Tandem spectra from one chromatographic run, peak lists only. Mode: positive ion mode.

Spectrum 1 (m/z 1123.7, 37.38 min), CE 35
1105.6 24.6; 1095.7 4.0; 1066.6 4.6; 1065.6 100.0; 1037.6 3.6; 994.6 7.3; 863.5 3.0

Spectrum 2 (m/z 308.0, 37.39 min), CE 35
280.1 100.0; 265.9 51.1; 245.1 12.7; 244.1 89.3; 238.0 2.7; 209.2 8.5; 208.1 7.6; 202.0 27.4; 180.1 3.7; 175.1 8.4

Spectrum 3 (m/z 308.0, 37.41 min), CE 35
280.0 100.0; 266.0 53.3; 245.1 13.0; 244.1 86.0; 238.1 2.9; 209.1 9.3; 208.1 7.3; 202.0 30.9; 180.1 3.1; 175.1 7.4

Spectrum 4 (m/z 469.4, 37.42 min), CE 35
459.6 61.5; 454.2 100.0; 451.7 54.8; 451.0 84.3; 445.2 72.7; 437.3 58.6; 423.0 57.3; 411.3 38.2; 400.9 51.4; 332.9 40.6

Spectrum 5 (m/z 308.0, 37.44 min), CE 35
280.0 100.0; 265.9 54.0; 245.1 12.8; 244.1 87.5; 238.0 2.9; 209.1 9.0; 208.1 7.6; 202.0 27.8; 180.1 4.0; 175.1 9.2

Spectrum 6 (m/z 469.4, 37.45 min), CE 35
460.6 52.4; 455.9 37.6; 455.1 45.2; 451.2 100.0; 445.5 37.2; 439.0 31.5; 422.9 57.0; 401.0 37.6; 319.3 46.3; 307.3 40.3

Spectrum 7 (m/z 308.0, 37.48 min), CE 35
280.0 100.0; 266.0 51.8; 245.1 12.2; 244.1 94.5; 238.1 3.5; 209.2 9.5; 208.1 7.5; 202.0 30.3; 180.1 3.1; 175.1 8.7

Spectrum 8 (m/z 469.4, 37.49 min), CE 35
460.5 46.3; 454.1 57.8; 453.1 46.9; 451.0 78.0; 445.5 45.7; 433.5 100.0; 423.1 76.0; 409.3 46.9; 400.8 52.6; 288.8 61.5

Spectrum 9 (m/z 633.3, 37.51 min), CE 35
601.2 100.0; 510.2 22.1; 478.2 4.8; 460.2 11.5; 287.2 2.3

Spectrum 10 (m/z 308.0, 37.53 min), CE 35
280.0 100.0; 266.0 53.8; 245.1 11.9; 244.0 86.4; 238.0 2.8; 209.2 9.4; 208.1 6.7; 202.0 30.6; 180.1 3.2; 175.1 8.3

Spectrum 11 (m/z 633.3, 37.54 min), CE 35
601.2 100.0; 510.2 22.4; 478.1 5.0; 460.2 11.3; 287.2 2.7

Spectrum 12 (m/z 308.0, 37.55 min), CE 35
280.0 100.0; 266.0 53.3; 245.0 12.5; 244.1 89.0; 238.0 3.3; 209.2 9.5; 208.1 7.7; 202.0 28.4; 180.1 2.9; 175.0 8.3

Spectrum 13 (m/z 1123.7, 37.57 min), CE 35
1105.7 23.9; 1095.7 3.0; 1066.7 3.3; 1065.6 100.0; 1037.6 3.7; 994.6 7.3; 863.4 2.7

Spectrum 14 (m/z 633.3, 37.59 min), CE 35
601.2 100.0; 510.2 21.1; 478.2 5.8; 460.2 11.3; 287.2 2.8

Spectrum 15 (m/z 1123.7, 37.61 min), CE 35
1105.7 23.4; 1095.6 3.1; 1066.6 3.2; 1065.6 100.0; 1037.6 3.9; 994.6 7.4; 863.5 2.7

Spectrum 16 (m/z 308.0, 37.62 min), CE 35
280.0 100.0; 265.9 53.3; 245.1 12.0; 244.1 88.3; 238.0 3.3; 209.2 9.7; 208.1 6.8; 202.0 28.5; 180.1 3.0; 175.0 7.9

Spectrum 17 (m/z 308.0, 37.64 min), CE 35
280.0 100.0; 266.0 55.3; 245.1 13.0; 244.0 91.0; 238.0 2.5; 209.1 9.8; 208.1 6.8; 202.1 27.7; 180.1 3.4; 175.0 9.4

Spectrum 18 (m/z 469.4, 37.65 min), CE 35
455.4 25.3; 453.7 24.6; 451.1 100.0; 439.2 21.9; 429.8 33.7; 425.1 22.4; 423.3 58.8; 411.3 34.1; 409.4 29.0; 401.0 92.2

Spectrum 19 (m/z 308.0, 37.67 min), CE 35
280.1 100.0; 266.0 53.3; 245.1 12.4; 244.1 87.1; 216.0 2.5; 209.1 9.3; 208.1 7.5; 202.0 27.1; 180.2 3.6; 175.0 9.2

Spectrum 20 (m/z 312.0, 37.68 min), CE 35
283.9 100.0; 269.9 43.2; 248.1 29.2; 247.1 11.3; 246.0 59.2; 211.2 6.2; 210.1 5.1; 206.0 9.6; 204.0 19.0; 177.1 5.0

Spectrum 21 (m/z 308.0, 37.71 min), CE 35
280.0 100.0; 265.9 53.3; 245.1 13.5; 244.1 90.5; 238.0 3.0; 209.2 8.9; 208.1 6.9; 202.1 29.2; 180.1 3.4; 175.0 8.7

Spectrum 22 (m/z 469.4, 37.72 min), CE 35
460.0 29.5; 454.4 51.9; 451.3 100.0; 445.1 65.6; 439.3 30.0; 437.3 57.4; 423.3 37.9; 422.7 29.9; 401.1 32.0; 367.2 26.3

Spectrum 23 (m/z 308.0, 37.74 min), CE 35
280.0 100.0; 265.9 53.0; 245.0 11.2; 244.1 84.9; 238.1 2.4; 209.1 9.3; 208.1 7.2; 202.0 27.7; 180.1 2.9; 175.1 7.7

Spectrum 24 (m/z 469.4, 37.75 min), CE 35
459.8 36.2; 454.1 71.1; 452.1 21.7; 451.2 72.9; 445.2 100.0; 437.3 56.3; 423.2 47.2; 415.4 32.7; 347.3 18.0; 332.9 17.2

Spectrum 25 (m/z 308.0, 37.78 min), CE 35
280.0 100.0; 266.0 52.1; 245.0 12.3; 244.0 91.8; 238.1 3.1; 209.1 9.7; 208.1 7.7; 202.1 28.3; 180.1 3.2; 175.1 8.2

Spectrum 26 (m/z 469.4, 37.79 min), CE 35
459.7 21.1; 454.3 52.8; 451.1 54.2; 447.3 28.8; 445.9 21.1; 445.1 48.5; 437.3 31.5; 423.0 100.0; 401.1 37.4; 400.2 24.8

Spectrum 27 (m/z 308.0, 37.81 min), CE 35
280.0 100.0; 266.0 50.0; 245.1 12.5; 244.1 86.4; 238.0 3.3; 209.2 7.4; 208.1 7.8; 202.1 28.0; 180.1 3.6; 175.0 8.1

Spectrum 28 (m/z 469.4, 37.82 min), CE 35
460.3 39.0; 455.2 31.8; 454.0 64.9; 451.1 100.0; 445.3 50.7; 423.1 53.1; 409.2 37.9; 400.9 65.2; 379.1 30.8; 333.1 26.3

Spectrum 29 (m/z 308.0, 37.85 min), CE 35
280.0 100.0; 265.9 49.9; 245.1 13.5; 244.1 87.0; 237.9 3.0; 209.1 9.4; 208.1 7.4; 202.0 27.3; 180.1 3.5; 175.0 9.3

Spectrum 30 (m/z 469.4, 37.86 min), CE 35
459.8 77.1; 454.9 47.3; 454.1 69.1; 451.2 80.4; 445.0 38.1; 423.3 100.0; 415.1 50.3; 413.1 39.2; 400.8 52.1; 333.0 77.1

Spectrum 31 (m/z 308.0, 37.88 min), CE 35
280.0 100.0; 266.0 52.6; 245.0 12.6; 244.0 90.0; 238.0 3.1; 209.2 9.5; 208.1 7.8; 202.0 28.3; 180.0 3.3; 175.0 8.7

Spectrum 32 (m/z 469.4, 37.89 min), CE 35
454.2 28.2; 451.2 100.0; 445.0 22.5; 436.9 26.6; 425.4 16.3; 423.2 40.3; 401.0 44.2; 367.1 17.0; 356.2 26.1; 333.0 51.1

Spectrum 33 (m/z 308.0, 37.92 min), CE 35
280.0 100.0; 265.9 52.9; 245.2 12.4; 244.1 86.5; 237.9 2.8; 209.2 8.3; 208.2 8.0; 202.0 28.6; 180.1 3.2; 174.9 8.9

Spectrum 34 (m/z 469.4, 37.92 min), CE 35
461.1 39.1; 453.6 33.4; 452.0 62.8; 451.2 74.0; 445.2 49.1; 423.2 100.0; 422.4 34.8; 409.0 33.6; 401.1 61.3; 333.1 58.6

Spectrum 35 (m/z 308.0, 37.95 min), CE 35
280.0 100.0; 265.9 52.3; 245.1 12.5; 244.0 87.6; 238.0 3.2; 209.1 9.5; 208.1 8.0; 202.0 29.3; 180.1 2.9; 175.1 9.2

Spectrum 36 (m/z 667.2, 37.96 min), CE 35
642.8 24.1; 637.3 19.4; 631.2 11.7; 619.3 42.4; 618.6 14.2; 440.1 100.0; 425.1 16.3; 403.1 17.9; 373.2 11.8; 355.2 10.6

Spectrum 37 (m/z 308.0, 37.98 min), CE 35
280.0 100.0; 265.9 54.2; 245.1 12.5; 244.1 89.2; 238.0 3.3; 209.1 9.3; 208.1 8.4; 202.0 30.1; 180.1 3.2; 175.0 8.5

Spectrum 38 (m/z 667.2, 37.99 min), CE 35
642.9 36.3; 637.2 26.7; 631.3 8.2; 619.1 57.2; 441.1 9.6; 440.1 100.0; 436.1 8.2; 425.2 12.9; 403.1 18.1; 373.1 14.4

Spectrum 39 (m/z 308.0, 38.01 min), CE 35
280.0 100.0; 266.0 53.3; 245.1 11.6; 244.1 87.9; 238.0 3.0; 209.1 9.0; 208.1 9.0; 202.0 28.1; 180.2 3.3; 175.1 9.4

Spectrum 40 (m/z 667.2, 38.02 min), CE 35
643.4 21.2; 642.7 68.7; 637.3 31.0; 631.2 14.2; 619.1 74.6; 441.2 12.9; 440.1 100.0; 425.2 13.3; 403.2 13.5; 373.2 17.7

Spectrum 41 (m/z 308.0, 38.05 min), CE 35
280.0 100.0; 266.0 53.0; 245.1 12.3; 244.1 87.9; 238.1 2.9; 209.2 8.5; 208.1 7.6; 202.1 28.4; 180.1 3.1; 175.0 8.7

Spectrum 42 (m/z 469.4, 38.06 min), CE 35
459.8 20.5; 451.2 77.5; 445.1 51.5; 441.3 37.9; 437.3 22.2; 425.4 32.9; 423.1 100.0; 400.9 39.2; 396.8 22.6; 333.0 27.9

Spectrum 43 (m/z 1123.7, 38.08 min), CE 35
1105.7 24.0; 1095.6 3.6; 1066.6 3.6; 1065.6 100.0; 1037.6 3.7; 994.6 6.9; 863.4 2.7

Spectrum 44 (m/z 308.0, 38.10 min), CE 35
280.0 100.0; 266.0 53.3; 245.1 12.9; 244.1 86.9; 238.0 3.0; 209.1 8.9; 208.1 7.5; 202.1 27.7; 180.2 3.2; 175.1 8.8

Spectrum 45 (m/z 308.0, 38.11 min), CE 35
280.0 100.0; 266.0 50.5; 245.1 12.6; 244.1 90.5; 238.0 3.3; 209.1 10.3; 208.1 7.7; 202.0 27.7; 180.1 2.8; 175.0 8.0

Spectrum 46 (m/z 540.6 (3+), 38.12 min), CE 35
736.5 69.8; 526.1 62.3; 523.3 46.7; 516.5 56.8; 506.0 50.0; 497.3 57.8; 492.2 41.2; 483.0 100.0; 404.7 51.9; 379.2 41.9

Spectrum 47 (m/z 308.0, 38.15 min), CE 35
280.0 100.0; 266.0 50.7; 245.1 12.1; 244.0 88.2; 238.1 3.1; 209.2 9.3; 208.1 7.2; 202.0 28.1; 180.0 4.0; 174.9 8.5

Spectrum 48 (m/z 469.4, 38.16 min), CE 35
460.7 60.4; 459.3 69.5; 453.8 44.5; 452.2 29.8; 451.2 74.5; 437.2 35.3; 425.2 34.3; 423.0 100.0; 421.4 30.5; 401.0 44.3

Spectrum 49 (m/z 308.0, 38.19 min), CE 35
280.0 100.0; 266.0 54.7; 245.1 12.6; 244.1 88.9; 238.0 2.7; 209.2 9.3; 208.1 7.5; 202.0 28.4; 180.2 2.9; 175.0 9.2

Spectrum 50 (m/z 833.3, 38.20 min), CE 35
824.1 34.4; 803.2 51.6; 785.3 71.1; 649.2 20.2; 637.2 100.0; 636.2 19.9; 605.3 20.5; 483.2 35.8; 453.1 77.1; 439.2 84.2

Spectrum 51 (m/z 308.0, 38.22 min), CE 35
280.0 100.0; 266.0 52.5; 245.1 13.8; 244.1 88.2; 238.0 3.3; 209.2 9.1; 208.1 8.2; 202.0 28.9; 180.1 3.0; 175.0 7.7

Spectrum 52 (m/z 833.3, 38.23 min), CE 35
824.1 44.1; 803.3 47.1; 785.2 70.1; 713.1 27.4; 649.3 20.3; 637.2 96.2; 605.2 26.6; 483.3 41.6; 453.2 67.5; 439.1 100.0

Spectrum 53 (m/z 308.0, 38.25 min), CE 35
280.0 100.0; 266.0 54.1; 245.1 13.0; 244.1 89.2; 238.0 2.9; 209.2 8.9; 208.1 6.7; 202.0 29.3; 180.1 3.4; 175.1 7.7

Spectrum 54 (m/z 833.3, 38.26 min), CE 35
824.5 40.3; 823.8 49.1; 803.2 62.4; 785.2 74.2; 713.6 39.2; 712.8 38.0; 637.3 100.0; 605.3 47.8; 453.2 66.6; 439.2 97.4

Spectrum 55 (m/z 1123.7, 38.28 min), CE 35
1105.6 24.3; 1095.7 3.6; 1066.6 2.9; 1065.6 100.0; 1037.6 4.0; 994.6 7.8; 863.5 2.4

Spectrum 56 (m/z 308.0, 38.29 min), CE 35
280.0 100.0; 265.9 53.3; 245.1 12.8; 244.1 89.1; 237.9 3.0; 209.2 9.4; 208.1 7.6; 202.0 28.6; 180.2 3.0; 175.1 8.6

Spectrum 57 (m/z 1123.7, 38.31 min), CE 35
1105.6 23.8; 1095.6 3.5; 1066.6 3.8; 1065.6 100.0; 1037.7 4.1; 994.6 7.6

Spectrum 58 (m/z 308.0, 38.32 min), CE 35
280.0 100.0; 265.9 51.9; 245.1 12.1; 244.1 86.6; 238.0 3.2; 209.1 9.4; 208.1 6.8; 202.1 27.1; 180.0 3.3; 175.0 8.3

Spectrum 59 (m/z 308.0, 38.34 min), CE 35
280.0 100.0; 266.0 56.5; 245.1 13.0; 244.0 88.9; 238.0 3.4; 209.1 9.6; 208.1 8.3; 202.0 29.0; 180.1 3.2; 175.1 8.9

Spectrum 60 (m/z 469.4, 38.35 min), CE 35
454.4 34.4; 452.5 24.7; 451.3 100.0; 445.3 21.9; 441.0 20.8; 437.3 24.4; 425.2 28.2; 423.2 89.7; 401.0 39.9; 355.2 24.5

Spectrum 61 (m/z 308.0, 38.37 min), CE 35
280.0 100.0; 266.0 52.2; 245.1 12.9; 244.1 92.1; 238.0 3.2; 209.2 9.4; 208.1 8.0; 202.0 30.0; 180.1 3.6; 175.0 9.1

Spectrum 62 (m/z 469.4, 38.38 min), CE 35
459.8 42.8; 457.7 52.0; 452.2 52.5; 451.0 95.2; 445.2 28.2; 427.3 31.4; 423.0 100.0; 401.0 56.2; 400.3 31.8; 357.1 27.3

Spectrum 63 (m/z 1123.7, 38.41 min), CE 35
1105.6 25.6; 1095.6 3.8; 1066.7 3.7; 1065.6 100.0; 1037.6 4.1; 994.6 7.3; 863.4 2.6

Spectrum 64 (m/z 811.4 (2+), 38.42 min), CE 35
1165.6 10.5; 1164.6 15.7; 793.6 8.5; 788.2 16.6; 737.5 16.6; 736.6 100.0; 722.7 12.2; 681.0 9.7; 680.1 48.1; 666.6 9.5

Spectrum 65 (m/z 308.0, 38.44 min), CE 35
280.0 100.0; 265.9 51.5; 245.1 11.9; 244.1 86.3; 238.1 3.0; 209.2 8.7; 208.1 6.8; 202.1 27.0; 180.1 3.1; 174.9 8.5

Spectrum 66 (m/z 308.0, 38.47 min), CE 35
280.0 100.0; 265.9 53.1; 245.1 12.3; 244.0 85.3; 238.1 3.0; 209.1 9.4; 208.0 7.8; 202.0 27.1; 180.0 2.9; 175.0 8.3

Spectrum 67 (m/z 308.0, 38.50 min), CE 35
280.1 100.0; 265.9 51.7; 245.0 12.2; 244.1 88.6; 223.0 2.6; 209.2 8.9; 208.1 7.6; 202.0 27.7; 180.2 3.1; 175.1 8.3

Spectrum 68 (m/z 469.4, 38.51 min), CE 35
460.2 21.5; 459.2 15.0; 451.1 64.5; 445.1 16.2; 439.5 13.2; 427.7 15.7; 423.1 100.0; 401.2 16.8; 357.3 15.1; 332.9 16.0

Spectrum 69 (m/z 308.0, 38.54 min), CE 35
280.0 100.0; 265.9 56.5; 245.1 13.6; 244.1 92.8; 238.1 3.0; 209.1 9.4; 208.1 8.2; 202.0 28.9; 180.1 3.4; 175.0 8.2

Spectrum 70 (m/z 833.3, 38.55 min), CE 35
824.5 25.6; 823.8 24.3; 803.3 55.3; 785.2 57.5; 713.1 31.8; 637.2 100.0; 605.3 24.9; 483.2 37.3; 453.2 67.8; 439.2 92.6

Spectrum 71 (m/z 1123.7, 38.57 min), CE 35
1105.7 24.9; 1095.7 3.8; 1066.7 2.9; 1065.7 100.0; 1037.6 3.8; 994.6 7.3; 863.6 2.7

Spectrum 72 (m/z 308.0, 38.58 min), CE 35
280.0 100.0; 265.9 54.4; 245.1 12.2; 244.1 91.9; 238.0 3.3; 209.2 10.5; 208.1 7.5; 202.0 27.4; 180.2 3.6; 175.0 7.8

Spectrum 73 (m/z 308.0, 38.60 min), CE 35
280.0 100.0; 266.0 51.5; 245.1 11.6; 244.0 90.8; 238.0 3.1; 209.2 8.5; 208.1 7.5; 202.0 30.0; 180.1 3.9; 175.1 8.6

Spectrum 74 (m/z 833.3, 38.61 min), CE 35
824.6 40.5; 823.8 45.7; 815.6 37.9; 803.1 56.2; 785.2 46.5; 713.2 48.9; 637.3 100.0; 605.3 50.3; 453.2 52.5; 439.2 75.4

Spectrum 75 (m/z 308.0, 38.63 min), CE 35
280.0 100.0; 266.0 50.4; 245.1 11.5; 244.0 87.5; 238.0 2.6; 209.2 8.3; 208.1 8.4; 202.0 26.4; 180.1 3.2; 175.0 7.3

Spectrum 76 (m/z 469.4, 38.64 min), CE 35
460.1 27.1; 457.6 21.7; 451.4 72.8; 441.2 23.2; 425.1 33.0; 409.2 35.9; 401.1 50.1; 357.2 100.0; 333.0 24.7; 237.1 26.3

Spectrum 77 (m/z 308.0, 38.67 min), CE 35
280.0 100.0; 266.0 53.6; 245.1 13.1; 244.0 88.9; 237.9 3.0; 209.1 9.3; 208.1 8.1; 202.1 27.7; 180.1 3.8; 174.9 8.5

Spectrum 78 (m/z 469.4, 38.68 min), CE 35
455.0 30.6; 454.1 40.6; 451.2 64.8; 423.1 83.9; 400.8 40.8; 357.2 100.0; 332.9 24.1; 295.2 23.7; 237.1 42.4; 193.1 35.2

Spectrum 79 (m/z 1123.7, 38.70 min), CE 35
1105.7 24.0; 1095.6 3.4; 1066.7 3.3; 1065.6 100.0; 1037.6 4.3; 994.6 7.2; 863.5 2.4

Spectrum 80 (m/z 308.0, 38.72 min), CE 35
280.0 100.0; 266.0 53.8; 245.1 12.1; 244.0 87.3; 238.0 3.2; 209.1 9.8; 208.1 7.9; 202.0 29.1; 180.1 3.2; 175.0 8.5

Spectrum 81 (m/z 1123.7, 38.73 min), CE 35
1105.7 24.1; 1095.6 3.4; 1066.7 2.9; 1065.6 100.0; 1037.6 3.9; 994.5 7.4; 863.4 2.6

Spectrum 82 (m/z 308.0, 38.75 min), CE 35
280.1 100.0; 266.0 54.9; 245.1 12.3; 244.1 89.9; 238.1 3.5; 209.1 8.8; 208.1 7.9; 202.0 30.3; 180.1 3.4; 175.0 9.5

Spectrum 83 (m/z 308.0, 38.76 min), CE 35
280.0 100.0; 266.0 56.9; 245.1 12.1; 244.0 85.1; 238.1 3.7; 209.1 8.6; 208.1 8.3; 202.1 27.6; 180.1 3.8; 175.0 8.9

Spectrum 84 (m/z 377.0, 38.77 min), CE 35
309.0 100.0; 308.0 29.2

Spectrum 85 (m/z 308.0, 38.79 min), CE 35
280.0 100.0; 265.9 50.6; 245.1 13.4; 244.1 87.0; 238.0 2.5; 209.2 8.0; 208.1 6.6; 202.0 28.3; 180.1 3.2; 175.0 8.7

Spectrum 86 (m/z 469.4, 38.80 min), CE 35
460.3 13.3; 451.2 27.6; 445.2 16.6; 440.8 19.1; 433.2 21.0; 423.0 26.2; 401.0 23.5; 357.2 100.0; 335.2 28.8; 332.7 15.3

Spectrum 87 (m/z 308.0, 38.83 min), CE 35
280.1 100.0; 265.9 51.7; 245.1 12.2; 244.0 91.9; 238.0 2.3; 209.1 9.8; 208.1 7.5; 202.0 29.9; 180.1 3.2; 175.0 9.0

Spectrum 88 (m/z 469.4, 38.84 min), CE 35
453.5 11.4; 451.3 72.5; 423.1 43.6; 412.8 16.5; 401.0 20.9; 383.5 13.1; 357.3 100.0; 335.3 21.9; 333.0 10.4; 237.0 20.9

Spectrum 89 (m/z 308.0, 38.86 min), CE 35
280.0 100.0; 266.0 52.5; 245.1 14.1; 244.1 87.8; 238.1 3.0; 209.1 9.5; 208.1 8.3; 202.0 28.9; 180.2 3.2; 175.0 8.0

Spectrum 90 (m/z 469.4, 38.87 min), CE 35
452.2 7.1; 451.3 19.4; 441.1 7.6; 437.3 8.1; 423.0 14.4; 400.9 15.7; 357.3 100.0; 335.3 29.8; 301.3 8.4; 135.1 16.8

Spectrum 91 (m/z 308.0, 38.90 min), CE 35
280.0 100.0; 266.0 54.4; 245.1 11.2; 244.1 92.9; 238.0 2.5; 209.1 8.7; 208.1 8.2; 202.1 28.9; 180.1 2.8; 175.1 9.8

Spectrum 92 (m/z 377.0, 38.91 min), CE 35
309.0 100.0; 308.0 28.3

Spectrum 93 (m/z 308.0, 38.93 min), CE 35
280.0 100.0; 266.0 54.0; 245.1 11.6; 244.0 86.5; 238.0 3.6; 209.2 8.9; 208.1 7.9; 202.0 28.1; 180.0 3.7; 175.0 8.2

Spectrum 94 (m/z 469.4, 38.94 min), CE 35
451.0 17.6; 441.3 6.6; 440.5 7.0; 427.3 15.6; 423.1 12.1; 400.9 9.9; 357.2 100.0; 335.4 30.6; 301.2 15.6; 135.0 8.6

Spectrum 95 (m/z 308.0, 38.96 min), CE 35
280.0 100.0; 266.0 53.3; 245.1 12.5; 244.1 87.7; 238.1 2.7; 209.2 9.3; 208.1 7.3; 202.0 29.5; 180.1 3.1; 175.1 8.2

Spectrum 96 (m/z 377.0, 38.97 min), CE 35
309.0 100.0; 308.0 32.1

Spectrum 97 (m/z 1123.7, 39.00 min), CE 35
1105.6 23.7; 1095.7 3.4; 1066.6 3.1; 1065.6 100.0; 1037.6 4.0; 994.6 7.4; 863.5 2.3

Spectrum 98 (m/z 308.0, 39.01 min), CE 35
280.0 100.0; 265.9 53.1; 245.1 12.5; 244.0 89.1; 238.0 3.4; 209.1 9.2; 208.1 7.2; 202.0 29.1; 180.1 3.5; 175.1 9.1

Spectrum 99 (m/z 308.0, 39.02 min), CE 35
280.0 100.0; 266.0 53.1; 245.0 11.8; 244.1 85.2; 222.9 2.7; 209.1 7.6; 208.1 8.0; 202.0 28.8; 180.2 3.5; 175.0 9.4

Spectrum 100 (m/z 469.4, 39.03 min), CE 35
454.7 4.3; 451.3 6.5; 423.1 6.9; 401.4 5.2; 400.6 6.6; 357.3 100.0; 335.3 27.1; 332.9 4.4; 301.2 10.0; 135.1 5.1

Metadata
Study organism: Hevea brasiliensis
Instrument: LTQ-FT (Thermo Fisher Scientific)
Sample: organism: Hevea brasiliensis; tissue: leaf; isolate: KDRI2022_MSR1_SSP002
Dataset: Hevea brasiliensis leaf metabolite analysis
